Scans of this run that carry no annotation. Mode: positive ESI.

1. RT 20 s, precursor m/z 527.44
"ProductMz","I"
"347.1685","1000"
"348.2058","139"
"365.1605","777"
"366.2284","145"
"407.2059","91"
"466.2485","42"
"467.1706","730"
"468.1494","159"
"509.2629","303"
"510.2180","259"

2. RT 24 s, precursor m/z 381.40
"ProductMz","I"
"261.3192","93"
"321.1201","1000"
"322.2251","91"
"336.2324","92"
"351.3442","320"
"352.1916","161"
"362.1639","539"
"363.1683","970"
"364.1364","571"
"372.1537","340"

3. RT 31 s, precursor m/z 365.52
"ProductMz","I"
"185.0218","35"
"202.9851","1000"
"204.0982","48"
"284.0645","31"
"305.0820","253"
"306.1227","79"
"335.1741","50"
"346.2090","23"
"347.1387","219"
"348.1711","59"

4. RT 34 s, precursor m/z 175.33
"ProductMz","I"
"115.9178","307"
"130.0583","208"
"157.0032","1000"
"158.0056","786"
"158.9926","594"

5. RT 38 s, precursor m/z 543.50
"ProductMz","I"
"363.1396","229"
"381.1246","278"
"462.4223","222"
"483.1104","478"
"484.2229","293"
"513.5620","298"
"524.2411","1000"
"525.2734","971"
"526.3220","634"
"533.0939","275"

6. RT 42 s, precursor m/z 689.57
"ProductMz","I"
"347.2207","239"
"365.1320","263"
"509.2249","899"
"510.2475","183"
"527.2448","1000"
"528.3372","227"
"629.2917","908"
"630.3756","231"
"671.3471","146"
"672.4457","71"

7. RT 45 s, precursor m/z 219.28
"ProductMz","I"
"158.9973","1000"
"176.0858","196"
"177.0136","191"
"191.1089","251"
"191.9968","70"
"200.0961","99"
"200.9163","745"
"202.1034","269"
"203.1373","117"
"210.0175","78"

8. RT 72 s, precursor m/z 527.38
"ProductMz","I"
"347.1426","1000"
"348.1192","140"
"365.1568","816"
"366.2719","101"
"407.1743","45"
"437.2174","25"
"467.1806","686"
"468.1712","119"
"509.2322","258"
"510.2894","100"

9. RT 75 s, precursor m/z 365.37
"ProductMz","I"
"185.0370","48"
"202.9891","1000"
"204.0981","66"
"275.1079","29"
"305.1039","379"
"306.1439","57"
"335.0973","67"
"346.1909","23"
"347.1556","311"
"348.1969","85"

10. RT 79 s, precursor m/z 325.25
"ProductMz","I"
"126.9703","181"
"144.9718","694"
"162.8664","1000"
"270.9236","755"
"288.8385","663"
"303.9465","68"
"306.1479","166"
"307.1666","297"
"308.1757","145"
"316.9298","61"

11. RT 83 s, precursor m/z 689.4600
"ProductMz","I"
"347.1287","232"
"365.1561","293"
"509.2281","1000"
"510.3235","179"
"527.2582","983"
"528.2585","214"
"629.2834","974"
"630.2370","272"
"671.3149","188"
"672.4022","76"

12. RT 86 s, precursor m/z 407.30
"ProductMz","I"
"245.0445","192"
"287.0678","521"
"317.2079","81"
"329.1003","313"
"346.9854","1000"
"348.1470","74"
"364.8071","164"
"388.1393","84"
"389.0372","445"
"390.2354","203"

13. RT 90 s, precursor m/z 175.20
"ProductMz","I"
"111.9575","21"
"113.9325","25"
"115.8917","314"
"129.9367","251"
"131.0518","23"
"157.0066","1000"
"157.9666","691"
"158.9682","126"

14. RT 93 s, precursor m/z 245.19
"ProductMz","I"
"129.0684","69"
"142.9916","68"
"154.9221","76"
"184.9413","338"
"186.0361","128"
"202.1592","72"
"217.1624","72"
"226.0924","351"
"227.0773","1000"
"228.0811","209"

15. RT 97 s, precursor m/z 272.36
"ProductMz","I"
"155.9328","1000"
"182.0829","46"
"190.9825","173"
"227.1393","47"
"231.0111","40"
"242.0973","90"
"254.0547","189"
"255.1095","141"
"263.1083","251"
"264.1940","44"

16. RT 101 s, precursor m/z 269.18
"ProductMz","I"
"164.8557","586"
"208.0633","123"
"208.9878","308"
"211.0518","161"
"224.0781","337"
"249.9449","365"
"251.0309","775"
"252.0763","561"
"252.9630","1000"
"254.0141","250"

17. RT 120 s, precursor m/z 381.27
"ProductMz","I"
"321.0532","669"
"322.2724","117"
"351.0549","153"
"351.6946","171"
"352.2669","121"
"362.2013","654"
"363.2207","1000"
"364.2354","769"
"365.1794","120"
"372.2922","434"

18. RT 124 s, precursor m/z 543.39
"ProductMz","I"
"381.1237","478"
"453.1747","155"
"483.1932","336"
"484.0973","191"
"513.5692","178"
"524.1920","630"
"525.3720","1000"
"526.4382","345"
"532.9908","181"
"533.6625","295"

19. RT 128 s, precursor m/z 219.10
"ProductMz","I"
"158.9914","1000"
"176.0194","210"
"177.0239","269"
"178.0162","118"
"191.1106","280"
"200.0386","129"
"201.0568","776"
"202.0931","260"
"203.1428","215"
"209.9650","210"

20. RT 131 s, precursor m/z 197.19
"ProductMz","I"
"136.9008","258"
"137.9999","275"
"151.9980","223"
"154.1327","402"
"154.9690","187"
"169.0016","357"
"178.1407","188"
"179.0605","1000"
"180.0283","360"
"181.0927","394"

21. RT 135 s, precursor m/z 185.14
"ProductMz","I"
"86.0434","46"
"126.9897","108"
"155.0040","83"
"157.0393","70"
"166.9321","1000"
"168.0143","294"
"169.0467","21"
"174.9978","32"
"176.0767","46"

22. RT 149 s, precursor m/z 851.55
"ProductMz","I"
"509.3025","332"
"527.3340","486"
"671.4052","496"
"689.4011","779"
"690.4041","226"
"790.9497","131"
"791.4570","1000"
"792.4761","334"
"832.6742","137"
"833.3814","164"

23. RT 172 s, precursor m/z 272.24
"ProductMz","I"
"155.9022","1000"
"182.0032","62"
"190.9755","414"
"227.2013","129"
"242.0615","111"
"254.1299","197"
"255.0242","426"
"256.0649","70"
"263.0869","525"
"263.7643","70"

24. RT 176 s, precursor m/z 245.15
"ProductMz","I"
"142.9724","76"
"155.0558","63"
"166.9884","42"
"184.9355","274"
"186.0107","65"
"209.0968","38"
"226.2095","155"
"227.0066","1000"
"228.1523","122"
"237.1476","51"

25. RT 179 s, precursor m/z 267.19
"ProductMz","I"
"224.0342","58"
"225.9581","42"
"248.2689","121"
"249.0115","560"
"250.0506","252"
"250.9595","1000"
"252.0173","255"
"253.0354","250"
"254.1268","56"
"257.8879","62"

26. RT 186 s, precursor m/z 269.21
"ProductMz","I"
"211.0471","73"
"240.9512","56"
"248.9070","58"
"250.0082","132"
"251.0697","429"
"251.9819","372"
"252.9364","1000"
"254.0130","201"
"255.0355","197"
"259.2492","84"

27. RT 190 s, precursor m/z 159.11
"ProductMz","I"
"73.9983","82"
"111.9854","69"
"112.9890","294"
"113.8699","1000"
"114.9980","85"
"117.0305","105"
"131.0151","98"
"132.0038","190"
"140.9380","272"
"141.9822","76"

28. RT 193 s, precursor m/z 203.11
"ProductMz","I"
"142.9982","546"
"160.9089","116"
"182.0874","129"
"185.0465","1000"
"186.0511","189"
"191.0728","199"
"194.0000","30"

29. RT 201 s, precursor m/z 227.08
"ProductMz","I"
"129.0891","81"
"143.0332","186"
"169.0107","722"
"170.0000","24"
"184.9546","44"
"199.0998","148"
"209.0331","1000"
"209.9740","291"
"211.0066","453"
"212.9084","89"

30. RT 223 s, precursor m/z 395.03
"ProductMz","I"
"133.9765","1000"
"135.0728","109"
"252.3181","25"
"282.3230","101"
"322.3763","269"
"323.2594","766"
"324.3742","160"
"376.1347","65"
"377.2290","136"
"385.7296","30"

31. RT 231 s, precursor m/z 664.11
"ProductMz","I"
"551.4166","287"
"552.4940","141"
"607.4260","1000"
"608.4899","296"
"642.9517","36"

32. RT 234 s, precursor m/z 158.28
"ProductMz","I"
"73.9045","49"
"98.8667","1000"
"111.9366","92"
"112.9643","309"
"113.9845","551"
"116.9051","45"
"129.9543","58"
"132.0074","169"
"139.9396","231"
"140.9469","96"

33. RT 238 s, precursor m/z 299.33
"ProductMz","I"
"111.0909","32"
"186.0716","664"
"280.0909","37"
"281.1240","1000"
"282.1377","88"

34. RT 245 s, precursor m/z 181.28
"ProductMz","I"
"140.0011","1000"
"140.9137","131"
"152.8182","38"
"163.0186","469"
"165.0937","139"

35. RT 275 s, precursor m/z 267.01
"ProductMz","I"
"248.1821","26"
"249.0417","379"
"250.0076","184"
"250.9619","1000"
"252.0320","227"
"253.0545","191"

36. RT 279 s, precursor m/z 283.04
"ProductMz","I"
"94.9091","23"
"211.1406","47"
"265.1243","1000"
"266.0603","330"
"267.0358","618"
"268.0909","23"

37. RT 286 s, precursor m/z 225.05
"ProductMz","I"
"207.0697","126"
"208.9520","1000"
"211.0020","258"

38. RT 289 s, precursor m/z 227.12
"ProductMz","I"
"129.0135","93"
"168.0879","81"
"169.0194","445"
"199.0951","133"
"208.0952","84"
"209.0359","1000"
"210.0780","330"
"211.0481","724"
"211.9949","90"
"213.0019","137"

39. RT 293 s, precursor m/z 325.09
"ProductMz","I"
"144.9633","399"
"163.0056","1000"
"265.1818","47"
"271.0575","541"
"283.1818","66"
"288.9972","194"
"306.0485","298"
"307.1481","410"

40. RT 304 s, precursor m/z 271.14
"ProductMz","I"
"182.0903","124"
"191.0112","416"
"242.1940","132"
"252.1391","156"
"253.1094","418"
"254.0614","1000"
"254.9915","841"
"256.0375","182"
"263.1087","509"

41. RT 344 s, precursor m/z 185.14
"ProductMz","I"
"85.9720","226"
"128.9091","35"
"143.0000","33"
"144.0098","110"
"157.0931","144"
"166.9987","1000"
"167.9732","419"

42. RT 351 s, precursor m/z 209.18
"ProductMz","I"
"168.0438","93"
"177.0424","36"
"181.1326","31"
"182.0449","28"
"190.9322","1000"
"191.9748","218"
"192.9718","222"
"194.0330","40"

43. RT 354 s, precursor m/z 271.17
"ProductMz","I"
"191.1614","251"
"242.0434","89"
"243.0500","67"
"252.0000","37"
"253.1326","429"
"254.0152","1000"
"255.0472","750"
"255.9846","132"
"263.2149","233"

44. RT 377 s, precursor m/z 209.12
"ProductMz","I"
"191.0269","1000"
"192.0315","208"
"193.0716","234"

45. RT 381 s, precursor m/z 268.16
"ProductMz","I"
"239.0925","21"
"241.0997","33"
"249.0839","354"
"250.0993","175"
"250.9520","1000"
"252.0713","248"
"252.9297","863"
"254.9718","126"

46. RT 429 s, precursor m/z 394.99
"ProductMz","I"
"134.0954","1000"
"135.0441","51"
"282.2910","104"
"322.3727","184"
"323.2870","631"
"324.2905","64"
"377.1918","75"

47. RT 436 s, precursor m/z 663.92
"ProductMz","I"
"551.4039","293"
"552.4417","76"
"607.4041","1000"
"608.5340","277"

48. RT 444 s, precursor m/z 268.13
"ProductMz","I"
"249.0896","367"
"250.1028","103"
"250.9620","1000"
"252.0598","314"
"252.9421","959"
"254.1155","68"
"254.9804","130"

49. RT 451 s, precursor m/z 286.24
"ProductMz","I"
"227.1818","28"
"257.2283","55"
"258.1818","25"
"268.1439","368"
"269.0714","657"
"270.0874","1000"
"271.0219","316"

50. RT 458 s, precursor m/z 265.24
"ProductMz","I"
"247.2116","157"
"248.2298","59"
"249.0551","1000"
"250.0760","176"
"251.0325","116"
"252.0963","47"

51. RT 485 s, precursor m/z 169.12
"ProductMz","I"
"126.0909","40"
"126.8629","72"
"128.9528","186"
"140.9277","352"
"141.9990","69"
"150.9744","1000"
"152.0219","359"

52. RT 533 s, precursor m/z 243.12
"ProductMz","I"
"178.0434","67"
"183.0200","818"
"200.9572","209"
"215.1383","83"
"224.1938","243"
"225.0111","1000"
"226.0997","413"
"227.1848","262"
"231.0000","30"

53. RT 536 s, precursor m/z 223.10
"ProductMz","I"
"192.9980","124"
"194.0000","41"
"195.0066","305"
"196.0425","91"
"204.0909","40"
"205.0945","1000"
"206.1440","439"
"207.0726","356"
"210.9553","81"
"213.0000","49"

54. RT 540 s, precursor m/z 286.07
"ProductMz","I"
"267.1437","114"
"268.1130","152"
"269.0395","1000"
"269.9383","339"

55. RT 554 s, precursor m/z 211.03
"ProductMz","I"
"166.0408","104"
"182.0909","48"
"183.0859","179"
"192.0947","570"
"193.0663","1000"
"194.0386","558"
"195.0417","288"

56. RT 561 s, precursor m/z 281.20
"ProductMz","I"
"104.0449","80"
"221.0484","129"
"263.2675","131"
"265.1057","1000"
"266.0781","309"
"272.1789","67"

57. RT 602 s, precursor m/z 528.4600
"ProductMz","I"
"347.2244","1000"
"348.3135","34"
"365.2355","676"
"366.2737","57"
"407.3169","40"
"467.2255","628"
"468.2711","105"
"509.1470","212"
"509.6687","43"
"510.3150","30"

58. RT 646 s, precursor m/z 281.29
"ProductMz","I"
"221.0491","41"
"263.1398","129"
"264.1356","43"
"265.1259","1000"
"266.0951","214"
"272.1374","49"

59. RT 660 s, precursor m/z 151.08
"ProductMz","I"
"109.9521","115"
"110.9091","57"
"122.0909","48"
"132.9494","1000"
"134.9487","261"

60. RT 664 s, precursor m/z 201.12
"ProductMz","I"
"132.0000","51"
"149.9574","105"
"160.0000","55"
"183.0821","1000"
"184.1376","100"

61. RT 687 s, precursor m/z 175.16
"ProductMz","I"
"116.0094","245"
"130.0862","179"
"157.0970","1000"
"158.0653","514"

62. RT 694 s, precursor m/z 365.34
"ProductMz","I"
"203.0835","1000"
"305.1102","865"
"306.2781","107"
"346.1818","30"
"347.1993","665"
"348.0909","126"

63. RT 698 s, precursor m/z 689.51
"ProductMz","I"
"347.2280","257"
"348.1818","24"
"365.1947","115"
"509.3102","726"
"527.3242","1000"
"629.2858","790"
"630.1311","60"
"671.2728","27"
"672.5455","27"

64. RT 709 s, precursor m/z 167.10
"ProductMz","I"
"97.9578","77"
"108.9091","33"
"110.0000","37"
"120.0438","1000"
"125.9582","84"
"138.0463","68"
"139.0500","222"
"140.0574","196"
"149.0133","391"

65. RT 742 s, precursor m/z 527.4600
"ProductMz","I"
"347.2063","982"
"348.2081","88"
"365.2335","1000"
"467.2720","727"
"468.3156","60"
"509.3068","250"
"510.0000","29"

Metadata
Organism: Streptomyces coelicolor A3(2)
Instrument: LTQ FT
Method: flow-probe liquid microjunction sampling, LTQ FT, MS1
Material: microbial culture
Study: 40 Microbial Strains Worldwide Real-Time Metabolomics Using Flow-Probe Raw Thermo Files
